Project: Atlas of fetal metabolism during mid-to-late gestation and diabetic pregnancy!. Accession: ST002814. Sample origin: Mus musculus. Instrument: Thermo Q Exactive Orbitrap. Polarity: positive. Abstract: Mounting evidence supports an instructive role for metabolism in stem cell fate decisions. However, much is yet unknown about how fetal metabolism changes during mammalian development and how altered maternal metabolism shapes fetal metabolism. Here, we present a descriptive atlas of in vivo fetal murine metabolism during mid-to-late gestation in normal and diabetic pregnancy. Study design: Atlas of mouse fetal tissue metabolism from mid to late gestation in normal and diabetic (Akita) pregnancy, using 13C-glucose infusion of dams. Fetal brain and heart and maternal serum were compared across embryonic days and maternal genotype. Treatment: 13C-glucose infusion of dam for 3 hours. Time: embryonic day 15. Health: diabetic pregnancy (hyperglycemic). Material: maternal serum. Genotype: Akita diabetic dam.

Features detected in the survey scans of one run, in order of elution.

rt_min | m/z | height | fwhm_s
15.88 | 219.0260 | 6.2e3 | 35
15.88 | 153.0905 | 6.2e3 | 190
15.88 | 172.1690 | 4.3e3 | 45
15.94 | 296.9249 | 4.0e4 | 60
15.94 | 340.9143 | 3.3e4 | 60
15.94 | 422.8628 | 2.4e4 | 53
15.94 | 144.0651 | 1.6e4 | 31
15.94 | 266.9136 | 1.3e4 | 38
15.94 | 196.9663 | 1.2e4 | 98
15.94 | 440.8741 | 1.0e4 | 49
15.94 | 188.0265 | 9.1e3 | 45
15.94 | 544.8020 | 8.6e3 | 28
15.94 | 278.9268 | 5.9e3 | 28
15.94 | 118.1202 | 5.6e3 | 63
15.94 | 186.1231 | 5.1e3 | 38
15.94 | 124.0391 | 4.3e3 | 13
15.99 | 164.9295 | 7.2e4 | 74
15.99 | 184.9194 | 6.1e4 | 38
15.99 | 218.9479 | 3.5e4 | 42
15.99 | 362.8961 | 2.6e4 | 35
15.99 | 406.8858 | 2.4e4 | 35
15.99 | 296.0502 | 2.3e4 | 42
15.99 | 524.8553 | 1.6e4 | 35
15.99 | 340.0398 | 1.4e4 | 56
15.99 | 528.8270 | 1.4e4 | 28
15.99 | 262.9369 | 1.3e4 | 31
15.99 | 462.8554 | 1.2e4 | 35
15.99 | 204.9220 | 1.2e4 | 35
15.99 | 306.9270 | 1.1e4 | 35
15.99 | 225.9664 | 8.6e3 | 31
15.99 | 258.9789 | 8.1e3 | 120
15.99 | 246.9220 | 7.5e3 | 38
15.99 | 248.9114 | 6.6e3 | 35
15.99 | 300.9090 | 6.5e3 | 13
15.99 | 228.9091 | 5.9e3 | 21
15.99 | 255.0681 | 5.5e3 | 28
15.99 | 202.9329 | 5.4e3 | 21
15.99 | 118.0519 | 5.4e3 | 66
15.99 | 264.1581 | 4.1e3 | 21
16.05 | 186.9113 | 3.4e4 | 31
